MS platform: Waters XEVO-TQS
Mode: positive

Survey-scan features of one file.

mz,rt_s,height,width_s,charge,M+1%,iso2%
833.394,82,1.6e7,63,-,-,-
610.457,83,2.4e7,93,-,-,-
488.133,83,1.6e7,14,-,-,-
180.791,83,1.6e7,19,-,-,-
833.586,84,1.6e7,16,-,-,-
542.606,84,1.6e7,27,-,-,-
760.683,84,1.4e7,59,-,-,-
686.947,84,1.4e7,16,-,-,-
760.619,85,1.4e7,27,-,-,-
609.497,86,2.5e7,105,-,-,-
612.057,87,1.9e7,102,-,-,-
140.329,87,1.6e7,28,-,-,-
569.939,87,1.5e7,29,-,-,-
488.517,87,1.3e7,11,-,-,-
612.121,88,2.0e7,106,-,-,-
349.159,88,1.6e7,24,-,-,-
460.672,88,1.5e7,12,-,-,-
757.355,88,1.5e7,26,-,-,-
686.627,88,1.5e7,12,-,-,-
537.677,88,1.4e7,14,-,-,-
180.727,88,1.3e7,11,-,-,-
610.841,90,2.3e7,111,-,-,-
610.777,92,2.1e7,110,-,-,-
349.287,92,1.6e7,98,-,-,-
535.949,94,2.1e7,114,-,-,-
833.650,94,1.5e7,54,-,-,-
488.069,94,1.4e7,11,-,-,-
537.229,95,1.5e7,8,-,-,-
542.670,95,1.4e7,22,-,-,-
535.501,95,1.4e7,27,-,-,-
326.626,95,1.4e7,33,-,-,-
610.969,96,2.2e7,114,-,-,-
686.563,96,1.5e7,47,-,-,-
541.902,96,1.5e7,11,-,-,-
686.883,96,1.4e7,55,-,-,-
833.970,96,1.4e7,22,-,-,-
537.357,96,1.4e7,9,-,-,-
833.906,98,1.4e7,5,-,-,-
570.771,100,1.5e7,55,-,-,-
686.691,102,1.3e7,21,-,-,-
488.197,103,1.3e7,11,-,-,-
488.389,104,1.3e7,24,-,-,-
760.939,105,1.4e7,20,-,-,-
761.067,105,1.3e7,7,-,-,-
371.116,105,1.2e7,8,-,-,-
612.313,106,1.4e7,34,-,-,-
686.627,106,1.4e7,11,-,-,-
488.069,106,1.2e7,5,-,-,-
401.907,107,1.2e7,4,-,-,-
348.903,109,1.5e7,50,-,-,-
537.549,109,1.2e7,8,-,-,-
760.811,110,1.4e7,27,-,-,-
488.133,110,1.4e7,19,-,-,-
687.075,110,1.3e7,9,-,-,-
415.222,110,1.3e7,14,-,-,-
331.555,111,1.4e7,11,-,-,-
349.351,111,1.3e7,34,-,-,-
325.985,112,1.4e7,37,-,-,-
833.586,114,1.4e7,7,-,-,-
833.906,115,1.3e7,11,-,-,-
348.775,115,1.2e7,12,-,-,-
833.778,116,1.4e7,23,-,-,-
536.269,116,1.4e7,15,-,-,-
402.548,116,1.3e7,13,-,-,-
686.627,117,1.4e7,21,-,-,-
570.835,117,1.3e7,21,-,-,-
348.839,118,1.5e7,81,-,-,-
686.691,119,1.4e7,12,-,-,-
831.410,119,1.4e7,20,-,-,-
834.162,119,1.3e7,5,-,-,-
757.355,121,1.4e7,25,-,-,-
687.011,121,1.3e7,25,-,-,-
401.907,121,1.2e7,9,-,-,-
488.005,122,1.3e7,27,-,-,-
542.606,123,1.4e7,19,-,-,-
570.707,123,1.4e7,55,-,-,-
349.223,124,1.6e7,118,-,-,-
331.555,126,1.3e7,16,-,-,-
535.501,127,1.4e7,15,-,-,-
393.009,128,1.2e7,13,-,-,-
326.561,129,1.4e7,22,-,-,-
833.586,129,1.2e7,16,-,-,-
761.003,130,1.2e7,14,-,-,-
180.663,132,1.6e7,23,-,-,-
833.970,132,1.3e7,11,-,-,-
761.195,133,1.2e7,10,-,-,-
145.067,133,1.1e7,19,-,-,-
348.775,134,1.3e7,15,-,-,-
326.049,135,1.3e7,62,-,-,-
488.453,135,1.2e7,11,-,-,-
415.094,135,1.2e7,13,-,-,-
179.254,138,1.5e7,8,-,-,-
460.672,138,1.3e7,16,-,-,-
537.869,138,1.3e7,9,-,-,-
485.700,139,1.6e7,31,-,-,-
178.806,139,1.3e7,13,-,-,-
570.835,139,1.2e7,7,-,-,-
179.126,140,1.5e7,10,-,-,-
325.985,140,1.3e7,19,-,-,-
178.870,141,1.6e7,13,-,-,-
